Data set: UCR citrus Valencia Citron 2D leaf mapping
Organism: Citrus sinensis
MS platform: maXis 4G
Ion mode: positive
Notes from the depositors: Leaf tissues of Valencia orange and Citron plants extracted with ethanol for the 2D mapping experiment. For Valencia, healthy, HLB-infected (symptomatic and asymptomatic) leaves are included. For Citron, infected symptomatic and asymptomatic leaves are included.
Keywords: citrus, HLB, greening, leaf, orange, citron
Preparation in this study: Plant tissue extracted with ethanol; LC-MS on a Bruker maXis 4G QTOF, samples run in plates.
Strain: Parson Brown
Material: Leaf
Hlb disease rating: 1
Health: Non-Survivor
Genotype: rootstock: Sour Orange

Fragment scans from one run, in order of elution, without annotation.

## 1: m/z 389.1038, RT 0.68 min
strong (>30%): 389.103
medium (5-30%): 177.055 181.001 227.039 228.059 237.065 246.065 270.922 271.964 288.083 291.051 298.045 313.060 339.881 358.305 361.030 365.846 379.043

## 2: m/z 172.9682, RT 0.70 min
strong (>30%): 84.959 171.040
medium (5-30%): 98.976 106.987 109.954 116.033 116.987 118.980 122.017 126.973 133.983 139.006 148.037 150.014 152.953 155.072 162.041 163.027

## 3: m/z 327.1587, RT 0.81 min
strong (>30%): 297.112 327.155
medium (5-30%): 84.041 129.069 131.052 145.057 166.981 203.041 228.106 229.054 239.068 241.044 253.114 259.098 266.013 271.092 273.892 325.095

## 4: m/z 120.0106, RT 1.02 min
strong (>30%): 96.995 120.009
medium (5-30%): 78.985 84.938

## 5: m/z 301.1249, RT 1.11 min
strong (>30%): 301.124
medium (5-30%): 83.089 114.058 163.047 175.039 179.094 212.915 213.183 229.099 236.137 266.951 268.999 279.135 279.912 281.079 284.090 296.047 299.085

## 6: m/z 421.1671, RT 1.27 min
strong (>30%): 421.168
medium (5-30%): 321.081
weak (<5%): 99.043 137.048 147.044 159.026 162.021 172.093 207.021 259.127 296.044 336.153 363.129 376.866 387.888 392.115 413.090 419.162

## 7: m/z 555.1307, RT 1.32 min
strong (>30%): 188.070 205.097 555.132
medium (5-30%): 146.061 189.074 206.099 393.080 552.129
weak (<5%): 144.078 147.048 177.057 289.084 340.096 361.075 394.079 400.068 408.123 553.194

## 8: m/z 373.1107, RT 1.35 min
strong (>30%): 373.109
medium (5-30%): 289.049 327.158 329.123 371.166
weak (<5%): 147.033 147.049 159.030 163.038 177.055 198.028 211.096 245.082 269.097 287.102 309.058 309.089 356.887

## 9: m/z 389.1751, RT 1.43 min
strong (>30%): 177.054 387.125 389.178
medium (5-30%): 142.086 145.028 151.075 178.057 207.063 207.139 249.075
weak (<5%): 103.040 105.033 127.041 146.034 149.057 189.040 231.064 343.133

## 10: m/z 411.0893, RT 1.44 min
strong (>30%): 177.054 233.024 409.072 409.150 411.090
medium (5-30%): 136.060 145.120 162.052 165.053 174.069 178.062 199.038 263.113 324.998 371.030 387.004 390.034 409.000

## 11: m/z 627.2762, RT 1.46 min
strong (>30%): 627.272
medium (5-30%): 147.042 160.075 163.012 177.055 188.046 205.134 207.069 246.076 324.818 327.116 373.069 420.172 463.201 464.157 575.986 625.187 625.233

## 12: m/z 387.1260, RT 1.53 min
strong (>30%): 177.055
medium (5-30%): 145.028 149.062 178.057 343.136 387.126
weak (<5%): 105.034 117.031 146.032 385.142

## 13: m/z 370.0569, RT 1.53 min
strong (>30%): 177.055
medium (5-30%): 105.033 117.033 145.028 145.052 146.031 149.060 178.060 267.012
weak (<5%): 97.064 150.068 170.054 177.010 193.010 197.010 215.018 319.044 327.156

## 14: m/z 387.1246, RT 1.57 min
strong (>30%): 177.054 387.125
medium (5-30%): 117.034 145.028 343.137
weak (<5%): 105.023 145.809 146.031 149.059 178.057 182.080 200.090 207.141 227.098 237.033 301.121 343.106 385.148

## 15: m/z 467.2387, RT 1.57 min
strong (>30%): 467.239
medium (5-30%): 83.051 160.076 161.086 163.039 177.054 178.088 205.133 264.106
weak (<5%): 127.039 145.025 197.805 260.131 269.032 277.058 325.084 443.050 465.227

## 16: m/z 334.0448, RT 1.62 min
strong (>30%): 105.033
medium (5-30%): 106.035 123.043 147.026 149.061 279.051 297.060
weak (<5%): 140.071 172.039 177.010 195.069 215.020 224.989 239.009 291.003 304.059 332.152 334.045

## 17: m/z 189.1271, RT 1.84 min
strong (>30%): 189.125
medium (5-30%): 93.069 97.971 97.990 105.017 119.085 131.049 131.086 132.053 143.091 145.061 147.107 160.084 161.123 167.829 171.108

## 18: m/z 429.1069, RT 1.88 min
strong (>30%): 271.123 297.099 315.112
medium (5-30%): 124.075 178.050 235.098 245.096 253.110 254.100 273.097 297.052 298.094 316.110 333.121 401.112 426.188 427.195 429.102

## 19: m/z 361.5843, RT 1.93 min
strong (>30%): 197.116 332.067
medium (5-30%): 133.104 136.087 151.076 198.122 215.036 237.027 251.014 253.100 259.265 266.015 266.959 289.038 299.019 304.043 323.022 349.059

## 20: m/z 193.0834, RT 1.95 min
strong (>30%): 193.081
medium (5-30%): 101.061 128.063 133.083 135.087 153.057 166.052 176.021 177.129 178.054 191.051

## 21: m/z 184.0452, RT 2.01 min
strong (>30%): 97.967 159.970 177.977
medium (5-30%): 86.955 105.040 113.962 115.981 118.942 131.975 133.975 141.961 159.937 161.036 161.988 168.073 169.049 174.986 175.075

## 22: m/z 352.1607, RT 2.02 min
strong (>30%): 85.027 97.028 105.019 127.038 145.048 147.026 177.094 195.101 219.016 231.050 249.057 299.115 305.088 347.100
medium (5-30%): 109.028 177.056 188.170 217.057

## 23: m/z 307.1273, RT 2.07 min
strong (>30%): 307.131
medium (5-30%): 93.070 99.042 145.047 177.008 207.066 207.136 229.095 235.037 247.103 248.125 260.090 264.192 267.093 282.089 286.042 289.118 290.112

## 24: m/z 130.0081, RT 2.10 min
strong (>30%): 78.997 84.077 97.003 102.011 114.971 125.002 127.012 128.039 130.005

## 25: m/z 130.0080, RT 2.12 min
strong (>30%): 78.996 97.007 102.010 103.998 122.020 127.049 130.007
medium (5-30%): 84.961 85.089 119.011 120.022

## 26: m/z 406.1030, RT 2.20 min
strong (>30%): 406.101
medium (5-30%): 145.032 145.050 153.016 179.028 185.018 227.082 259.997 261.052 303.082 313.065 325.083 333.066 344.022 359.035 377.058 395.066 400.074

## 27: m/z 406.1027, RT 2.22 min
strong (>30%): 406.108
medium (5-30%): 85.027 105.012 129.055 139.110 145.031 157.124 201.005 225.007 230.096 252.044 261.049 269.035 303.089 344.035 377.054 395.061 404.169

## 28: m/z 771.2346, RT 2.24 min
strong (>30%): 313.072 343.083 367.081 409.092 427.101 445.119 771.243
medium (5-30%): 303.055 303.084 344.090 397.091 398.094 428.108 446.108 505.134 753.225 754.226 769.234

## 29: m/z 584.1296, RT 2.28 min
strong (>30%): 313.071 387.038 405.050 455.093 584.129
medium (5-30%): 283.059 367.080 369.031 388.041 391.036 397.092 417.048 433.111 435.057 437.082 456.100 489.070 518.621

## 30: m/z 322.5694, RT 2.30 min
strong (>30%): 320.066
medium (5-30%): 170.152 176.999 195.036 201.060 203.023 214.042 245.042 254.011 254.044 257.126 281.069 284.064 295.057 302.029 302.057 311.069 313.065

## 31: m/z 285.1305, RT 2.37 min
strong (>30%): 285.132
medium (5-30%): 139.055 145.048 156.091 172.023 189.008 191.059 192.052 193.041 203.019 217.929 218.034 232.982 237.024 253.042 265.088 268.930 272.073

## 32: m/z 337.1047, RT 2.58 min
strong (>30%): 337.104
medium (5-30%): 85.028 133.063 149.023 177.133 189.040 276.087
weak (<5%): 128.024 131.046 195.031 230.070 235.066 256.074 282.125 294.105 294.919 319.063 319.087

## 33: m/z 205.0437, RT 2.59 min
strong (>30%): 105.070 205.046
medium (5-30%): 106.073 158.996 162.991 171.048 177.007 189.012 191.021 192.033 192.057
weak (<5%): 134.994 148.046 172.025 176.979 181.011 183.046 184.974

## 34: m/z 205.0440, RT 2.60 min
strong (>30%): 205.044
medium (5-30%): 83.087 105.072 111.045 119.050 125.002 158.995 171.048 173.013 183.049 184.046 192.053 197.050
weak (<5%): 84.996 103.053 108.087 136.942 147.032

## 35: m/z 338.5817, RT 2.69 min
strong (>30%): 271.060
medium (5-30%): 85.030 95.048 123.027 125.063 143.032 153.027 161.139 217.073 219.974 296.925 304.018 305.031 316.081 318.099 327.066 330.890 331.043

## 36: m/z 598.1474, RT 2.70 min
strong (>30%): 271.060 337.102 433.120
medium (5-30%): 177.054 207.065 272.064 276.822 293.042 303.085 308.975 327.019 345.030 346.035 363.040 444.088 552.210 579.172 580.166

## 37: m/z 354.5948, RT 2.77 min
strong (>30%): 177.056 303.086 325.076 334.079 343.085
medium (5-30%): 143.003 145.037 153.018 158.997 163.038 203.035 237.031 269.033 301.069 304.088 326.013 326.084 326.142

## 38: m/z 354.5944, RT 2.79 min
strong (>30%): 153.018 303.085 325.077 334.083 343.087
medium (5-30%): 85.029 143.004 177.009 177.054 179.042 219.018 231.015 237.029 258.053 325.036 327.016 334.043 335.087

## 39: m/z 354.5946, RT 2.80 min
strong (>30%): 85.027 153.016 303.089 325.076 334.082 343.086
medium (5-30%): 137.061 176.833 177.050 187.036 207.066 214.103 219.014 261.052 266.950 279.061 302.070 325.307

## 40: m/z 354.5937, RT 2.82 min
strong (>30%): 301.071 343.090
medium (5-30%): 79.054 126.031 129.051 140.992 169.990 177.048 188.983 203.025 237.007 262.999 295.101 302.072 303.097 317.063 333.068 334.081

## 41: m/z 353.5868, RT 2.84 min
strong (>30%): 301.068
medium (5-30%): 98.976 123.118 167.107 203.023 235.034 237.028 267.151 280.045 285.072 286.046 293.139 302.069 303.061 319.025 333.069 342.090 345.078

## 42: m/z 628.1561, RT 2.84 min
strong (>30%): 301.070
medium (5-30%): 286.048 302.074 331.096 341.269 357.031 359.280 375.038 378.026 393.049 463.127 609.182 628.158
weak (<5%): 129.055 207.066 258.053 339.022 394.053

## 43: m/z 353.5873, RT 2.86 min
strong (>30%): 301.073 333.077
medium (5-30%): 116.064 142.994 159.000 177.053 180.084 211.025 234.036 237.096 269.029 281.086 286.046 306.938 339.115 344.079 345.097 349.054

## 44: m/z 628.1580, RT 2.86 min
strong (>30%): 301.070
medium (5-30%): 123.114 133.101 169.120 207.063 286.045 302.075 305.246 307.265 323.055 323.256 341.265 359.275 375.034 393.047 463.125 609.175 628.163

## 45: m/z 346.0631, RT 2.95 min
strong (>30%): 119.051 128.984 167.072 175.033 205.121 245.112 258.049 261.029 297.101 298.091 301.073 303.035 324.065 332.051 346.067
medium (5-30%): 164.068 335.067 336.059

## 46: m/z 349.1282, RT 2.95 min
strong (>30%): 245.114 349.127
medium (5-30%): 85.030 97.030 125.057 127.000 136.076 149.061 237.171 246.115 251.171 295.015 300.125 331.061 333.061 336.016 347.070 347.165

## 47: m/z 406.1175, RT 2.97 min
strong (>30%): 297.099 383.102
medium (5-30%): 261.079 269.108 279.092 298.106 315.115
weak (<5%): 143.000 175.040 187.047 251.093 253.112 271.121 297.031 311.154 327.136 331.109 338.113

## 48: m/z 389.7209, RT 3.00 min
strong (>30%): 130.069 389.727
medium (5-30%): 99.037 183.080 185.103 244.110 270.053 276.117 297.062 298.165 340.214 347.046 349.144 367.737 375.724 376.237 381.223 382.918

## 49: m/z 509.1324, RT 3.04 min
strong (>30%): 207.066 307.131 377.048 494.175 509.133
medium (5-30%): 147.045 165.083 175.041 208.069 245.081 251.068 281.078 299.091 341.028 364.088 378.059 395.062 495.181

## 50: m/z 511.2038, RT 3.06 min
strong (>30%): 494.178
medium (5-30%): 191.081 207.064 216.077 281.081 307.134 451.169 495.178 496.185 509.132 511.202
weak (<5%): 159.091 227.119 251.070 271.108 350.137 433.167 476.158

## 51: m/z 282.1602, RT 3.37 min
strong (>30%): 91.053 98.976 115.973 155.030 158.995 177.008 197.927 201.072 209.130 255.131 263.069 264.141 267.143 271.031 272.081 272.146 279.060 280.151

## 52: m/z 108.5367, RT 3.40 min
strong (>30%): 87.003 94.037 96.008 105.011

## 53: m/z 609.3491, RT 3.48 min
strong (>30%): 289.255 307.262
medium (5-30%): 123.118 133.101 153.128 161.131 165.128 177.052 207.065 271.239 291.281 303.081 308.264 323.259 325.269 343.287 555.325 607.268

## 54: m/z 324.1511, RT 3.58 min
strong (>30%): 281.077 306.139 314.135 315.148
medium (5-30%): 99.044 127.036 151.112 177.010 191.024 244.063 263.014 283.137 292.140 297.114 300.110 300.139 300.164 316.150

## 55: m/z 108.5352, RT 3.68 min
strong (>30%): 81.062 87.005 96.009 105.008

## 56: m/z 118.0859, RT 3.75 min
strong (>30%): 118.087
medium (5-30%): 94.010

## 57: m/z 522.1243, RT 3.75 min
strong (>30%): 274.072 522.123
medium (5-30%): 265.083 275.077 305.248 327.089 507.484
weak (<5%): 197.092 203.185 207.134 237.019 283.044 289.109 323.207 325.092 434.166 498.479 508.000

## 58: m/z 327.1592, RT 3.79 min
strong (>30%): 327.163
medium (5-30%): 146.050 149.097 187.106 197.133 210.075 225.007 227.068 239.071 246.909 253.090 257.115 268.134 271.102 272.942 285.115 297.105 325.161

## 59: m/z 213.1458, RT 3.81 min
strong (>30%): 213.145
medium (5-30%): 84.959 101.062 113.971 125.987 131.007 133.978 143.995 172.963 180.073 204.015
weak (<5%): 110.067 133.103 141.025 162.004 175.033 211.107

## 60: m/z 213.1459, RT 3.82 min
strong (>30%): 213.144
medium (5-30%): 84.959 142.986 143.994 185.029
weak (<5%): 138.030 141.055 145.002 161.036 170.901 171.020 171.041 172.970 190.020 190.057 190.984 195.120 195.134
